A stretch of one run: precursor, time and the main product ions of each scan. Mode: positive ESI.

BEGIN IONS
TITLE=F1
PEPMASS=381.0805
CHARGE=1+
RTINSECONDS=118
114.9361 43
120.0806 186
139.0226 58
191.1512 44
194.0863 45
195.0615 60
212.8516 999
213.0337 59
213.0669 44
213.8930 54
214.8448 172
218.8666 52
228.7662 48
236.9951 48
250.8048 48
296.9742 61
308.6838 44
312.8719 48
313.2058 44
326.8874 43
329.2515 72
342.9153 48
353.2332 49
363.8865 48
378.1114 51
END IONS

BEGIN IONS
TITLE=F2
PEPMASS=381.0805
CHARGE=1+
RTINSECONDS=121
138.0314 76
143.1632 64
168.1878 80
175.0304 70
200.8666 63
207.8332 89
212.8498 999
214.8477 723
216.8441 156
237.7713 63
248.7708 77
253.2027 60
287.2833 70
312.2646 70
338.3425 97
339.3936 70
375.7202 63
END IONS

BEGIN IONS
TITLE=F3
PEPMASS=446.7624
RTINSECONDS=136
120.0787 49
174.8985 131
212.8521 999
214.8485 424
END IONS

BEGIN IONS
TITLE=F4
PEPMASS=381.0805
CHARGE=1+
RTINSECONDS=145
112.1079 235
120.0772 999
122.9581 129
180.1513 90
192.0173 85
214.8472 585
220.9188 290
225.1076 79
234.9912 101
260.7265 92
262.9716 116
264.9249 222
320.0215 88
322.0752 114
322.7220 79
344.2130 421
END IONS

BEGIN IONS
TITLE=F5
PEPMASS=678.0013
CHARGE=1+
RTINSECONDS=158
134.9837 324
136.0592 380
143.0836 315
168.0984 138
174.0117 291
212.8509 941
216.9070 381
232.9228 346
232.9595 160
241.1103 268
250.0812 139
330.0601 284
330.9424 999
332.0511 149
333.0492 251
333.9347 180
336.9525 134
348.7827 229
348.9545 217
350.0016 211
370.9170 298
390.2342 211
392.1340 292
448.6787 398
448.9965 135
464.6689 324
466.0055 443
528.6521 135
END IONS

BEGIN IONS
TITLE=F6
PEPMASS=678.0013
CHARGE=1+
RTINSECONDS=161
107.0517 116
110.0730 315
124.0967 148
129.0996 188
129.1397 288
136.9396 240
174.0161 293
197.1291 163
212.8493 176
216.8354 243
218.8987 149
254.8532 115
312.0495 807
312.9252 290
330.0439 270
330.7733 295
330.9386 999
331.0707 126
331.8854 121
331.9252 132
350.0073 463
351.9947 135
354.2200 126
364.8551 226
409.1352 123
410.9154 230
447.9699 208
466.6679 147
END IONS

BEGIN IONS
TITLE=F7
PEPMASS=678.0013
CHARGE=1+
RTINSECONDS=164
156.8837 170
174.0190 130
176.9918 135
185.0877 142
219.9803 123
232.0764 158
250.0871 271
271.7997 102
312.0552 459
313.9598 92
330.0537 503
330.7778 152
330.9381 999
331.0571 160
331.9424 269
332.9462 122
350.0067 180
351.0610 90
368.0241 128
405.2687 123
410.9048 151
447.9764 317
470.6642 117
481.7614 119
485.7190 194
520.7782 122
565.3017 131
578.6956 87
END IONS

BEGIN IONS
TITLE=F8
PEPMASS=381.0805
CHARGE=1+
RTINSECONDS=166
108.0506 87
110.0726 192
112.0553 144
112.1104 392
121.0866 212
122.9397 156
130.0943 167
134.0983 338
135.0861 261
135.8392 49
136.0686 964
136.9332 623
136.9717 119
141.0980 342
147.0361 74
166.2003 46
184.8821 86
184.9006 69
187.1339 88
192.0710 340
202.9119 489
204.0643 177
220.9218 999
221.0117 49
232.8806 159
233.0285 60
282.8767 139
288.9059 53
END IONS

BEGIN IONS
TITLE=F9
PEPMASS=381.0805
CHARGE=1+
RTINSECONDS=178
108.0405 464
109.0185 60
118.9173 164
124.0653 112
136.0674 653
137.0748 460
155.0733 215
179.9014 61
182.9809 166
198.8862 522
202.9142 999
210.8392 71
215.8200 58
215.8613 96
220.9172 552
221.0457 79
232.8670 565
237.0981 158
244.9193 245
248.2834 77
262.9300 57
266.2038 108
280.0246 138
280.9899 55
285.3169 86
292.8652 54
293.9779 60
311.1125 438
END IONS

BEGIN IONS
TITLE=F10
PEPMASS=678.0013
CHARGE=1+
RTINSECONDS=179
136.0621 181
164.1165 141
167.0893 114
174.0179 443
214.0697 379
232.9639 111
244.1161 124
250.0867 140
253.0190 134
282.9047 165
312.0533 455
312.9272 188
313.0520 218
330.0519 288
330.9395 999
336.9500 119
348.0660 161
348.9384 145
350.0030 97
368.0116 172
369.0087 126
370.0204 185
410.8998 171
447.9816 151
475.3843 98
481.7319 175
500.6718 134
545.3457 84
END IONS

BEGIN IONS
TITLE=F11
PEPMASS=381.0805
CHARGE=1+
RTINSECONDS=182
112.0786 391
112.1124 170
120.0819 999
129.0993 282
136.0571 465
136.8734 71
138.0553 395
153.9099 213
154.1067 88
156.0684 272
184.9124 132
194.9536 109
202.9094 750
203.0763 304
204.9834 85
215.8709 186
220.9208 867
226.0642 85
227.8731 124
232.8128 74
232.8609 280
259.8761 256
260.2667 109
260.7970 150
276.9097 255
277.1499 205
304.8476 389
324.8465 318
END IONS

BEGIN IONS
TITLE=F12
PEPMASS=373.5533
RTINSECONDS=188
108.0435 521
119.0339 171
125.0722 86
136.0622 999
137.0631 179
148.0461 49
204.0635 87
231.8683 44
END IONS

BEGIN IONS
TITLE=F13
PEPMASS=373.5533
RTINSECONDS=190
108.0448 554
109.0495 105
119.0335 219
120.0419 54
122.0600 73
130.0686 48
136.0616 999
137.0593 90
148.0339 40
150.0554 43
167.0052 44
204.0628 61
END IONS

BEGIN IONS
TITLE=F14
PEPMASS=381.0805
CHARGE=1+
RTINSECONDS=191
105.0741 166
107.0806 335
108.0457 262
113.0555 135
116.0498 42
129.1405 243
136.0594 223
149.8558 47
176.9893 382
202.9069 149
202.9335 113
214.8573 114
216.8683 118
220.9225 999
221.0145 42
232.8724 374
256.9129 161
262.8815 229
276.8374 233
281.8943 47
282.8811 178
284.9059 50
290.1443 54
294.8416 398
318.0351 179
346.2407 130
END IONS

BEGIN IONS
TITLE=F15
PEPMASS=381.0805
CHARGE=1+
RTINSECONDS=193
112.1122 315
123.0519 192
124.0425 155
125.0740 407
136.0604 693
136.9296 325
136.9606 86
155.0791 473
155.1546 68
156.9814 69
160.9360 368
186.9125 400
190.1592 95
198.0986 100
198.8868 216
202.9072 836
214.8700 141
215.8754 159
217.0509 89
220.9208 999
222.0737 77
226.8472 341
232.9018 114
242.8583 218
252.8746 145
283.8170 236
283.8887 191
373.1938 183
END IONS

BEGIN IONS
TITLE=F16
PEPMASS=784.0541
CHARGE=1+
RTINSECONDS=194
146.0630 304
148.0739 145
160.0756 231
174.0225 130
178.0799 422
204.0636 240
222.0773 193
288.9139 179
312.0480 82
312.9203 192
313.1779 162
330.0531 377
330.9321 104
339.9929 618
344.0478 100
350.0072 999
368.0200 210
393.9720 116
397.0910 236
437.9837 79
447.9684 550
523.7955 182
572.8981 108
607.0535 84
665.2910 87
668.0836 79
671.8638 83
751.0331 77
END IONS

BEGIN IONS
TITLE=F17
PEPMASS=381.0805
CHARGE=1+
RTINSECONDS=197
107.0526 392
108.0478 346
125.0724 122
129.1323 591
136.0635 999
136.9300 264
136.9622 62
139.0480 659
158.1275 74
169.0997 426
186.9124 101
200.9112 244
202.9061 449
203.8145 63
212.8742 95
216.8928 526
220.9201 721
221.2468 92
222.9209 63
232.0871 254
232.8712 252
244.8407 131
254.1173 101
263.0333 83
290.0650 61
304.8101 136
340.7990 101
348.8006 273
END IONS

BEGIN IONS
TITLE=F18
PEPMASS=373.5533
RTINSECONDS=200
108.0440 319
119.0363 126
123.0566 51
136.0624 999
137.0628 49
148.0581 50
256.0417 54
END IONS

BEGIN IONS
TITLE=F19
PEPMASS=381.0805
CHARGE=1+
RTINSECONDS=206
106.9614 49
110.0642 80
115.0514 151
136.0618 999
137.0191 284
137.0636 99
138.9337 73
152.9164 52
152.9762 47
165.0621 175
182.9099 102
182.9730 102
187.1196 84
198.8841 111
198.9225 60
202.9111 499
204.9164 56
214.8609 43
216.9006 109
220.9181 303
231.8467 123
246.2024 47
256.8088 66
276.8394 49
282.8807 103
290.8588 68
335.1927 123
END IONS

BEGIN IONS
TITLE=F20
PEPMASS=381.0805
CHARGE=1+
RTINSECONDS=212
109.0494 201
112.1496 62
129.0972 471
136.0605 220
136.0938 55
168.8969 93
171.0619 40
185.1705 42
194.9556 80
198.9668 163
200.9153 160
202.9010 193
203.1879 237
215.8783 47
220.9200 999
232.8704 314
234.9345 354
235.0075 54
236.8602 123
236.9386 40
242.8637 154
276.8282 169
286.7685 93
287.8626 203
291.1970 40
END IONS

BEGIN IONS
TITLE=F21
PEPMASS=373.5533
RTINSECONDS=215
108.0454 309
109.0498 70
119.0322 130
122.0634 45
125.0748 40
130.0660 52
136.0619 999
137.0593 62
END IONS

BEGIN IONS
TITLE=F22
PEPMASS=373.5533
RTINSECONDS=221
108.0463 265
109.0489 53
119.0340 242
123.0559 77
136.0616 999
137.0657 117
150.0534 44
204.0694 67
END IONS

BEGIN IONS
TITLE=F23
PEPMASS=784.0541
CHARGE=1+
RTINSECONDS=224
101.0718 434
136.0585 521
150.0522 447
174.8876 429
216.8993 430
224.0639 351
227.0630 292
227.0872 216
248.1352 243
250.0931 512
257.1411 192
286.0950 304
302.0371 999
314.9587 580
318.9098 336
330.9340 421
339.9940 575
356.9876 289
415.1111 254
435.0231 353
437.9666 537
464.9173 187
527.9863 186
555.0302 205
589.7963 225
636.2848 403
669.0482 381
721.4190 420
END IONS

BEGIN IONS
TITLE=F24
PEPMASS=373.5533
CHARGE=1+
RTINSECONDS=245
102.0521 45
108.0461 341
130.0618 51
136.0620 999
137.0679 113
150.0562 52
END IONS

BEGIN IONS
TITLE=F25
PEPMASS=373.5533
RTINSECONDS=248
107.0286 55
108.0435 359
109.0462 113
117.0632 41
119.0329 148
120.0361 53
125.0716 203
129.0592 51
136.0617 999
137.0639 194
150.0660 62
176.0701 75
198.0179 40
204.0715 118
216.8982 87
280.8878 67
END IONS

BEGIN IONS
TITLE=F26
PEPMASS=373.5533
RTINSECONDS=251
108.0454 417
119.0342 154
122.0538 63
123.0533 61
136.0627 999
137.0636 130
234.8724 42
END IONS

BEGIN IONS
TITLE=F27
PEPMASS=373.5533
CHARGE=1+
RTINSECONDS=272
108.0413 302
119.0391 141
130.0658 59
136.0622 999
137.0632 51
150.0561 85
204.0678 49
280.8839 41
END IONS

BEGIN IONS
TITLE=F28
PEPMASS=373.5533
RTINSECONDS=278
105.0710 47
108.0448 414
109.0452 106
110.0723 45
119.0354 102
119.0634 47
136.0619 999
149.0293 44
END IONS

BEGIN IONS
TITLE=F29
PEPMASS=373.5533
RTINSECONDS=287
108.0446 480
119.0344 134
125.0716 73
136.0603 999
137.0667 54
176.9903 45
186.0702 45
END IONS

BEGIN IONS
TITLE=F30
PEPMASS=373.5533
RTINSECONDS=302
106.0644 41
108.0434 388
109.0537 42
119.0363 64
136.0631 999
137.0639 101
138.0488 51
161.0919 47
178.0704 52
204.0746 41
222.0791 44
280.8882 59
END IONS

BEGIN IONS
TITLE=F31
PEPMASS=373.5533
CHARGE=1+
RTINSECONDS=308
108.0447 310
109.0458 95
119.0327 72
136.0623 999
137.0664 144
204.0635 123
280.8841 118
END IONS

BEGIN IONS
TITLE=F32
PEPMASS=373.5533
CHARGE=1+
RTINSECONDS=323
108.0447 190
119.0332 85
120.0800 51
125.0695 70
136.0620 999
137.0667 137
148.0371 53
151.0582 48
204.0585 50
302.0366 40
END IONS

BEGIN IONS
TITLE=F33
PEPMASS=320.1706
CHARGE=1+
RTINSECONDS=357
100.0517 87
113.9704 42
128.0104 113
136.9244 137
138.0923 51
151.1506 69
152.8986 63
159.9073 79
164.8317 254
164.8734 80
182.9376 318
184.8945 116
200.9037 168
201.9227 101
202.9120 999
202.9897 51
213.8967 142
215.8584 141
220.9155 358
226.8874 87
226.9187 57
232.8711 56
259.0975 158
313.9219 52
END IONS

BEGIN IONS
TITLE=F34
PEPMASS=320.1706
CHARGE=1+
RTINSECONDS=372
100.0687 113
109.9699 177
125.0497 210
152.9052 269
152.9408 98
163.0824 113
167.0788 119
183.9119 42
184.8961 387
197.8544 53
202.9069 999
202.9844 49
204.9290 182
212.8639 122
237.2693 42
264.8613 79
268.0255 78
END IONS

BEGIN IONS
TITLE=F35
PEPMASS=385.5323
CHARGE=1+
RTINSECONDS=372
107.0204 44
109.0548 58
117.0177 159
119.0242 390
123.9437 57
136.0597 839
148.0715 528
148.1578 49
152.9106 58
176.9880 183
178.0645 132
178.9391 174
182.9168 99
184.0920 108
187.1071 50
202.8959 55
203.1750 67
204.8970 214
219.9751 67
255.8420 125
280.8871 999
280.9810 49
281.0780 50
282.8855 74
291.8216 403
298.2423 50
345.7948 110
375.7812 45
END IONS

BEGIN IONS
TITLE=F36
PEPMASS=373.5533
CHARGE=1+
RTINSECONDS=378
108.0439 420
109.0459 80
115.0502 59
119.0346 74
124.0549 45
136.0621 999
136.9256 47
137.0663 58
148.0324 40
150.0547 105
155.0793 47
198.8867 48
204.0578 47
231.8649 85
232.0802 64
240.0871 73
280.8890 45
302.0459 83
END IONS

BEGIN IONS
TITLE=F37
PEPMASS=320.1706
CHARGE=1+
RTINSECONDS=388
100.0502 66
115.0876 40
125.0604 428
126.9316 51
141.1496 52
160.9104 111
173.0765 48
198.9245 125
200.9198 88
202.9099 999
203.1610 57
204.9082 283
214.9296 80
278.2701 116
278.2991 79
289.0243 137
312.1958 76
END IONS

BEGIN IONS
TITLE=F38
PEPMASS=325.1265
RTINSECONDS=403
111.9939 109
122.0817 559
123.0798 328
132.9092 635
140.9545 189
145.0251 48
148.8833 47
154.0772 140
154.1144 83
172.9765 56
174.9307 47
176.9504 347
184.9029 351
185.0690 47
201.9280 66
202.9122 999
202.9720 107
205.7855 86
207.8737 76
212.8767 280
220.9247 84
232.8740 484
262.8895 130
264.8855 253
264.9249 93
298.1543 56
END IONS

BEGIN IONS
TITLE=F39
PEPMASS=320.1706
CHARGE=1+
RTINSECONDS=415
114.9424 999
115.0172 93
122.9378 708
136.0632 362
137.1450 46
152.9035 343
156.1505 65
175.0308 411
182.9029 531
182.9413 92
184.8930 497
189.9050 723
190.0788 46
194.9369 391
195.0098 57
202.9118 762
215.8666 216
220.9094 627
228.1207 114
228.9127 212
299.0938 56
END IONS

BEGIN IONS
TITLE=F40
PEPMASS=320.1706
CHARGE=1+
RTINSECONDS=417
100.9326 187
107.0456 664
109.0672 230
114.9455 130
118.9233 125
122.9497 393
125.0581 477
126.0560 80
136.9295 230
140.9540 450
141.0480 74
141.8945 200
149.8348 80
165.0676 299
181.9661 557
184.8919 181
186.9123 141
198.9409 97
200.9180 282
202.9145 999
202.9613 81
203.8879 123
204.9244 80
213.0209 100
217.0045 144
220.9176 138
273.8271 147
294.7642 90
END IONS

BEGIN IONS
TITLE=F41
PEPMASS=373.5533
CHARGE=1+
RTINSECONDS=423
103.0540 42
108.0449 344
119.0303 183
125.0640 41
136.0611 999
137.0618 153
138.9316 76
148.0384 47
148.9925 45
149.0309 44
149.0678 43
152.0314 62
190.0744 41
231.8634 58
243.0742 62
258.0359 42
262.8671 125
274.8515 62
321.0499 67
END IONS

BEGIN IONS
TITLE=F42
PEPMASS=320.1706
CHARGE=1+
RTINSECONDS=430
100.9274 104
140.1773 43
142.9568 109
142.9847 59
145.9021 109
150.8928 221
152.9059 746
153.0628 158
153.8845 59
170.0770 51
176.0316 42
180.9069 79
182.9072 510
183.0033 69
184.8977 101
184.9380 93
185.1972 63
197.8491 222
202.9055 999
203.0794 43
203.9693 51
207.8138 42
214.8561 42
220.9174 215
221.0017 45
228.1433 50
255.8291 229
270.7521 50
END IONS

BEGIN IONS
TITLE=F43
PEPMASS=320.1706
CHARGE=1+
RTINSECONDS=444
100.0400 171
119.0038 80
120.9563 183
124.0570 301
125.0578 65
128.0529 44
130.0029 188
136.9313 85
138.0916 175
140.9435 43
146.9471 74
159.8947 200
163.0607 109
180.9757 154
182.9032 60
182.9336 53
184.8999 43
185.1122 200
202.9077 999
214.1228 300
220.9081 168
256.8232 123
END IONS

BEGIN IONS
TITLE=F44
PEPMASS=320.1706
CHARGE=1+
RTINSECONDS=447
100.0469 109
101.0988 48
123.0449 275
123.0819 98
146.9034 400
154.9481 189
157.0018 96
157.0316 61
159.9030 366
182.9067 92
184.8921 497
197.8513 143
202.9071 999
214.8516 55
215.8703 95
220.9255 226
239.2212 41
240.8531 54
262.1741 41
280.0146 48
290.0182 44
305.0923 62
313.2568 48
END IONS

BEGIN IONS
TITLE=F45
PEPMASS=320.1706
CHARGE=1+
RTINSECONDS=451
100.0491 145
104.8667 92
118.9238 124
118.9661 46
125.0551 90
126.9410 64
128.9967 171
138.1660 45
142.9494 509
147.0824 41
153.0556 84
174.9168 253
184.9048 77
186.9182 69
190.9265 164
198.9286 177
199.0127 46
202.9099 999
202.9938 40
212.8553 298
215.9189 99
216.0768 67
220.9152 153
240.8545 432
256.8828 99
258.2357 58
END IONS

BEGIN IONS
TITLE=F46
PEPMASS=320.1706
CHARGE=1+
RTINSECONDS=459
100.0474 156
112.9761 101
128.9429 144
140.9155 328
140.9655 60
143.8924 148
144.9122 285
145.9081 312
151.1797 51
153.8952 336
160.0444 41
175.8721 46
178.0059 81
183.9028 53
184.9011 170
189.9241 401
189.9845 67
190.0954 54
197.0473 46
202.9069 999
210.8653 69
214.8686 49
236.1226 279
236.1914 54
244.8870 53
246.9250 47
261.0074 47
END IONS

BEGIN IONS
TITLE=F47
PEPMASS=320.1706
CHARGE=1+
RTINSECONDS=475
134.8947 249
140.9089 148
140.9488 49
141.8882 64
150.9019 40
152.0789 82
152.9012 311
158.9380 136
164.8298 217
169.1964 43
175.1895 41
176.0368 74
184.8923 422
184.9854 57
196.1163 225
197.8439 50
200.0404 58
202.9053 999
203.0000 58
220.9148 340
222.8732 80
228.8789 41
244.8846 128
260.8411 105
290.1625 49
305.8841 56
END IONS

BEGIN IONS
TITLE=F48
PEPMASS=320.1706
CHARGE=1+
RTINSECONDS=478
100.0435 214
100.0624 96
113.8719 203
114.9460 999
114.9805 192
119.0513 677
125.0616 772
125.1224 143
148.9004 220
148.9511 89
159.0842 67
168.9459 57
173.2175 55
184.9008 110
202.9101 584
202.9711 225
213.8689 439
213.9236 85
214.8691 170
215.8956 55
220.9211 519
220.9945 54
224.8634 88
END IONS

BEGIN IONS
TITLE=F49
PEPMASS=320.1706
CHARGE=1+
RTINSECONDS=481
104.9937 868
105.1209 76
108.0490 240
119.0850 83
125.0551 75
140.9464 75
146.1786 58
150.9070 328
168.8964 150
168.9347 66
188.8417 42
192.9028 597
195.8759 133
200.9184 102
200.9626 67
202.9121 999
209.0506 212
210.0975 52
220.9186 263
228.8844 162
247.0131 42
267.1190 42
280.1178 43
309.7939 130
END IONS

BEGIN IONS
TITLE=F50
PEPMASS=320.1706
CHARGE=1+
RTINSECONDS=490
100.0490 140
100.0693 70
117.0119 199
123.0594 69
125.0623 88
128.0621 44
128.9594 102
136.9316 209
137.0944 70
138.9320 192
153.9553 183
156.9154 95
159.8894 52
176.9509 208
184.8981 63
202.9075 999
203.0037 109
203.9144 413
212.8587 103
220.9173 52
285.8104 57
END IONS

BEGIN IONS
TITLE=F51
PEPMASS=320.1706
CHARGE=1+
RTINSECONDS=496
105.0644 51
107.0848 50
115.0742 131
122.9401 141
125.9872 197
150.9074 343
152.9038 520
159.9063 221
161.8881 142
182.9052 113
184.8972 311
192.0870 62
202.9070 999
204.1588 132
211.0101 54
214.8607 242
216.8641 70
220.9162 364
225.2816 60
228.8757 462
228.9240 64
256.8393 78
260.8587 191
260.9081 85
298.1150 63
END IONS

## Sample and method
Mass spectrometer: 6530 QTOF
Run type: blank
Study: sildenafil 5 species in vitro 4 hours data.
